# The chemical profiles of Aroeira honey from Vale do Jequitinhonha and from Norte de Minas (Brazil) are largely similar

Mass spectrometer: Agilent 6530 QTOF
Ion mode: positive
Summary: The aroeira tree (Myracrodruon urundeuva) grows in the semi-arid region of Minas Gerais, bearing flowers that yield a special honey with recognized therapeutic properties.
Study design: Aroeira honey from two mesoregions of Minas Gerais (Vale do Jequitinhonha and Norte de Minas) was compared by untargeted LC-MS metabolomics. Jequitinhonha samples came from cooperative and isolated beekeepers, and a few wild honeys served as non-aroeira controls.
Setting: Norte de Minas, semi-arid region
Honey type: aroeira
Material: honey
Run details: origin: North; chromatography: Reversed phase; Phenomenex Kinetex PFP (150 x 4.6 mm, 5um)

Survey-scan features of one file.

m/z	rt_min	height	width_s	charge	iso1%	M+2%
308.111	10.30	1.8e3	15	-	-	-
225.111	10.30	1.4e3	8	-	-	-
416.249	10.30	1.2e3	4	-	-	-
116.930	10.30	1.2e3	30	-	-	-
399.222	10.30	1.2e3	5	-	-	-
253.104	10.30	1.1e3	9	-	-	-
134.941	10.30	1.1e3	12	-	-	-
369.148	10.30	1.1e3	6	-	-	-
348.107	10.31	2.7e3	27	-	-	-
262.108	10.31	1.9e3	9	-	-	-
133.100	10.31	1.4e3	6	-	-	-
475.207	10.31	1.2e3	6	1	38	-
330.128	10.31	1.1e3	2	-	-	-
382.148	10.31	1.1e3	13	-	-	-
163.113	10.32	1.1e3	6	-	-	-
271.113	10.32	1.1e3	5	-	-	-
270.112	10.32	2.3e3	4	-	-	-
289.124	10.32	1.7e3	5	-	-	-
167.105	10.32	1.3e3	8	-	-	-
378.145	10.32	1.2e3	5	-	-	-
136.111	10.32	1.1e3	15	-	-	-
477.818	10.32	1.1e3	15	-	-	-
297.239	10.33	2.1e3	9	-	-	-
279.159	10.33	2.0e3	8	-	-	-
241.941	10.33	2.0e3	10	-	-	-
197.070	10.33	1.7e3	13	-	-	-
105.035	10.33	1.5e3	6	-	-	-
317.123	10.33	1.3e3	5	-	-	-
209.111	10.33	1.2e3	5	-	-	-
288.123	10.34	4.2e3	5	-	-	-
227.105	10.34	3.0e3	5	-	-	-
351.097	10.34	2.8e3	9	-	-	-
258.113	10.34	1.7e3	5	-	-	-
303.145	10.34	1.4e3	7	-	-	-
261.041	10.34	1.4e3	6	-	-	-
245.077	10.34	1.2e3	5	-	-	-
179.068	10.34	1.1e3	5	-	-	-
367.128	10.35	4.9e3	5	1	23	-
265.100	10.35	1.3e3	8	-	-	-
137.095	10.35	1.1e3	17	-	-	-
261.128	10.36	1.9e3	5	-	-	-
361.141	10.36	1.6e3	5	-	-	-
441.800	10.36	1.1e3	16	-	-	-
329.171	10.37	2.0e3	17	-	-	-
269.134	10.37	1.1e3	7	-	-	-
347.121	10.37	2.7e3	33	-	-	-
241.106	10.37	1.2e3	5	-	-	-
144.080	10.38	1.9e3	5	-	-	-
265.022	10.38	1.6e3	38	-	-	-
395.162	10.38	1.1e3	4	-	-	-
273.184	10.39	1.6e3	8	-	-	-
284.108	10.39	1.6e3	5	-	-	-
261.124	10.39	1.6e3	5	-	-	-
109.070	10.39	1.3e3	5	-	-	-
120.080	10.41	5.0e3	6	-	-	-
189.127	10.41	4.0e3	8	-	-	-
121.100	10.41	4.0e3	6	-	-	-
119.085	10.41	3.0e3	5	-	-	-
309.103	10.41	2.1e3	4	-	-	-
161.131	10.41	1.8e3	4	-	-	-
515.155	10.41	1.1e3	5	-	-	-
165.128	10.42	2.8e3	4	-	-	-
207.099	10.42	2.6e3	5	-	-	-
249.108	10.42	2.0e3	5	-	-	-
365.109	10.42	1.2e3	5	-	-	-
353.111	10.42	1.1e3	5	-	-	-
284.222	10.43	4.9e3	5	-	-	-
185.071	10.43	2.4e3	6	-	-	-
321.092	10.43	1.8e3	4	-	-	-
285.221	10.43	1.5e3	6	-	-	-
150.126	10.44	1.3e3	7	-	-	-
197.072	10.45	2.3e3	6	-	-	-
219.060	10.45	2.1e3	7	-	-	-
520.332	10.45	1.5e3	3	1	40	-
503.307	10.45	1.4e3	3	-	-	-
287.109	10.45	1.4e3	8	-	-	-
227.117	10.45	1.3e3	3	-	-	-
179.062	10.45	1.2e3	5	-	-	-
497.191	10.45	1.2e3	5	-	-	-
351.169	10.46	2.5e3	7	-	-	-
335.100	10.46	1.9e3	24	-	-	-
211.004	10.46	1.5e3	6	-	-	-
291.113	10.46	1.5e3	5	-	-	-
388.132	10.46	1.4e3	24	-	-	-
328.143	10.46	1.3e3	8	-	-	-
360.271	10.46	1.3e3	4	-	-	-
145.101	10.46	1.2e3	7	-	-	-
373.147	10.46	1.1e3	8	-	-	-
195.033	10.47	2.4e3	8	-	-	-
293.099	10.47	2.1e3	2	-	-	-
343.172	10.47	1.9e3	4	-	-	-
312.165	10.47	1.8e3	7	-	-	-
387.134	10.47	1.7e3	3	-	-	-
138.089	10.47	1.6e3	11	-	-	-
111.079	10.47	1.5e3	5	-	-	-
503.200	10.47	1.3e3	3	-	-	-
139.074	10.47	1.2e3	22	-	-	-
265.026	10.47	1.2e3	5	-	-	-
441.297	10.47	1.1e3	13	-	-	-
313.171	10.47	1.1e3	4	-	-	-
